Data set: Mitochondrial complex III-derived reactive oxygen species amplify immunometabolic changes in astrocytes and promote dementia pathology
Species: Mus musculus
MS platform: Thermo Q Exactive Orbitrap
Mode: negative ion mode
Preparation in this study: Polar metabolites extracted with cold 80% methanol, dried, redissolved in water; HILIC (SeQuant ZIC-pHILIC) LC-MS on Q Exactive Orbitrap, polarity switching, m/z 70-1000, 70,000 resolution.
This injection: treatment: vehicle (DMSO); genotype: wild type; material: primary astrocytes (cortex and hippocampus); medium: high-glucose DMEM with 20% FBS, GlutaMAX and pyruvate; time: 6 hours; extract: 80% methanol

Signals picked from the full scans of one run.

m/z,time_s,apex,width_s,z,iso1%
371.118,595,8.2e4,18,-,-
119.031,595,7.9e4,22,-,-
141.980,596,2.2e5,14,-,-
272.073,596,2.0e5,8,-,-
162.041,596,1.9e5,12,-,-
212.053,596,1.5e5,13,-,-
166.062,596,8.8e4,11,-,-
283.068,596,8.7e4,11,-,-
179.014,596,8.5e4,6,-,-
91.778,596,6.3e4,21,-,-
119.025,596,6.1e4,12,-,-
103.028,596,6.0e4,25,-,-
222.062,596,5.9e4,15,-,-
135.045,597,3.6e5,91,-,-
469.168,597,1.9e5,9,-,-
343.122,597,8.7e4,9,-,-
122.072,597,8.1e4,8,-,-
401.075,597,6.6e4,16,-,-
202.029,598,1.9e5,19,-,-
517.164,598,1.6e5,9,-,-
112.052,598,9.7e4,9,-,-
156.001,598,9.3e4,52,-,-
179.035,598,9.0e4,6,-,-
137.986,599,3.4e5,67,-,-
124.004,599,1.4e5,39,-,-
342.140,599,1.2e5,6,-,-
135.023,599,1.0e5,6,-,-
131.091,599,9.9e4,12,-,-
588.212,599,9.4e4,6,-,-
576.201,599,8.7e4,7,-,-
247.059,599,7.9e4,9,-,-
259.004,599,7.8e4,11,-,-
397.115,599,4.0e4,6,-,-
330.140,601,2.6e5,8,-,-
118.044,601,2.2e5,7,-,-
342.119,601,1.9e5,14,-,-
328.125,601,1.2e5,7,-,-
119.057,601,9.6e4,15,-,-
119.057,601,9.1e4,16,-,-
157.014,601,8.3e4,9,-,-
399.131,601,8.0e4,9,-,-
189.076,601,7.5e4,27,-,-
118.045,602,3.9e5,13,-,-
307.113,602,3.5e5,11,-,-
298.136,602,2.8e5,14,-,-
127.051,602,1.9e5,15,-,-
390.147,602,1.4e5,7,-,-
457.156,602,1.2e5,7,-,-
262.060,602,1.2e5,9,-,-
321.079,602,1.2e5,12,-,-
290.088,602,1.1e5,16,-,-
413.113,602,9.1e4,7,-,-
121.031,602,6.7e4,143,-,-
200.067,602,4.5e4,7,-,-
73.029,603,3.2e5,47,-,-
430.156,603,2.5e5,13,-,-
74.530,603,2.4e5,14,-,-
118.058,603,2.3e5,15,-,-
118.086,603,1.6e5,8,-,-
118.041,603,1.5e5,12,-,-
118.059,603,1.2e5,15,-,-
176.009,603,8.5e4,6,-,-
179.041,603,6.4e4,12,-,-
162.077,604,4.2e5,16,-,-
156.066,604,4.0e5,5,-,-
179.048,604,4.0e5,27,-,-
411.164,604,2.7e5,13,-,-
228.064,604,2.1e5,22,-,-
345.142,604,1.5e5,12,-,-
356.112,604,5.3e4,14,-,-
268.067,604,4.4e4,11,-,-
331.101,604,4.0e4,11,-,-
322.082,605,3.1e5,11,-,-
635.253,605,2.1e5,12,-,-
202.083,605,2.1e5,13,-,-
97.029,605,2.0e5,18,-,-
154.052,605,1.4e5,19,-,-
414.147,605,1.4e5,6,-,-
258.982,605,1.3e5,18,-,-
154.011,605,1.2e5,14,-,-
282.057,605,1.0e5,8,-,-
858.925,605,9.3e4,11,-,-
460.140,605,7.8e4,9,-,-
200.041,606,3.2e5,21,-,-
137.036,606,3.1e5,12,-,-
305.103,606,2.2e5,14,-,-
99.045,606,1.9e5,39,-,-
269.087,606,1.7e5,35,-,-
81.034,606,1.4e5,15,-,-
289.089,606,1.4e5,11,-,-
113.028,606,7.6e4,14,-,-
215.050,606,6.1e4,13,-,-
275.054,606,5.2e4,11,-,-
191.067,608,3.8e5,12,-,-
83.014,608,3.4e5,36,-,-
401.102,608,2.9e5,11,-,-
558.214,608,2.7e5,9,-,-
118.084,608,2.6e5,15,-,-
276.039,608,1.7e5,18,-,-
136.051,608,1.6e5,8,-,-
380.104,608,1.6e5,11,-,-
295.089,608,1.4e5,11,-,-
221.024,608,1.3e5,8,-,-
486.163,608,1.2e5,7,-,-
309.131,608,1.1e5,9,-,-
140.994,608,1.0e5,8,-,-
329.039,608,9.8e4,4,-,-
216.027,608,9.3e4,13,-,-
460.154,609,3.9e5,12,1,11
355.111,609,3.5e5,13,-,-
466.167,609,2.6e5,11,-,-
170.043,609,2.5e5,15,-,-
159.030,609,2.0e5,21,-,-
555.202,609,1.7e5,9,-,-
244.056,609,1.4e5,16,-,-
365.051,609,1.3e5,18,-,-
519.191,609,1.2e5,8,-,-
259.078,609,1.1e5,13,-,-
120.057,609,9.9e4,14,-,-
674.247,609,8.3e4,8,-,-
579.199,609,8.0e4,7,-,-
167.045,609,4.4e4,11,-,-
342.065,610,2.8e5,19,-,-
152.996,610,2.0e5,11,-,-
107.035,610,1.8e5,8,-,-
123.009,610,1.7e5,34,-,-
437.113,610,1.4e5,15,-,-
127.003,610,1.3e5,8,-,-
450.158,610,1.3e5,8,-,-
143.108,610,1.2e5,15,-,-
391.121,610,1.1e5,9,-,-
140.035,610,9.7e4,6,-,-
171.066,610,8.4e4,14,-,-
135.071,610,4.6e4,13,-,-
192.033,610,4.0e4,9,-,-
179.048,611,3.8e5,14,-,-
95.976,611,3.3e5,15,-,-
236.052,611,2.8e5,14,-,-
99.009,611,2.3e5,45,-,-
150.049,611,1.8e5,12,-,-
374.112,611,1.7e5,8,-,-
270.003,611,1.6e5,12,-,-
321.080,611,1.5e5,12,-,-
203.056,611,1.5e5,17,-,-
207.051,611,1.5e5,40,-,-
215.019,611,1.1e5,19,-,-
360.122,611,9.8e4,12,-,-
226.065,611,8.3e4,12,-,-
232.049,611,7.8e4,13,-,-
114.934,611,7.7e4,13,-,-
161.037,611,5.4e4,12,-,-
115.051,611,4.5e4,39,-,-
201.037,611,4.1e4,13,-,-
108.057,611,3.5e4,8,-,-
324.093,612,2.7e5,12,-,-
133.014,612,2.6e5,19,-,-
187.108,612,1.9e5,11,-,-
249.052,612,1.8e5,8,-,-
139.003,612,1.6e5,38,-,-
117.929,612,1.6e5,16,-,-
311.098,612,1.5e5,12,-,-
178.972,612,1.4e5,14,-,-
115.004,612,1.3e5,15,-,-
267.072,612,1.3e5,8,-,-
184.061,612,1.2e5,12,-,-
223.020,612,1.2e5,9,-,-
132.066,612,1.1e5,12,-,-
178.992,612,1.0e5,27,-,-
320.092,612,8.8e4,7,-,-
365.115,612,7.7e4,6,-,-
440.120,612,4.0e4,8,-,-
211.001,614,1.9e5,11,-,-
176.044,614,1.2e5,11,-,-
260.980,614,1.2e5,16,-,-
350.094,614,1.2e5,12,-,-
96.009,614,1.0e5,11,-,-
103.004,614,9.1e4,14,-,-
329.108,614,8.5e4,8,-,-
239.140,614,7.4e4,9,-,-
126.056,614,7.3e4,14,-,-
157.050,614,6.7e4,18,-,-
244.025,614,6.1e4,5,-,-
168.018,615,3.2e5,14,-,-
170.997,615,2.9e5,15,-,-
166.013,615,2.9e5,11,-,-
347.084,615,2.2e5,8,-,-
296.073,615,1.2e5,12,-,-
154.014,615,8.7e4,13,-,-
344.072,615,7.3e4,6,-,-
187.097,615,6.9e4,12,-,-
420.118,616,3.5e5,7,-,-
309.061,616,3.4e5,8,-,-
345.072,616,1.6e5,6,-,-
139.026,616,1.5e5,9,-,-
183.016,616,1.1e5,13,-,-
227.971,616,1.1e5,6,-,-
332.027,616,1.0e5,6,-,-
555.154,616,9.8e4,12,-,-
370.066,616,9.1e4,6,-,-
89.027,616,8.8e4,7,-,-
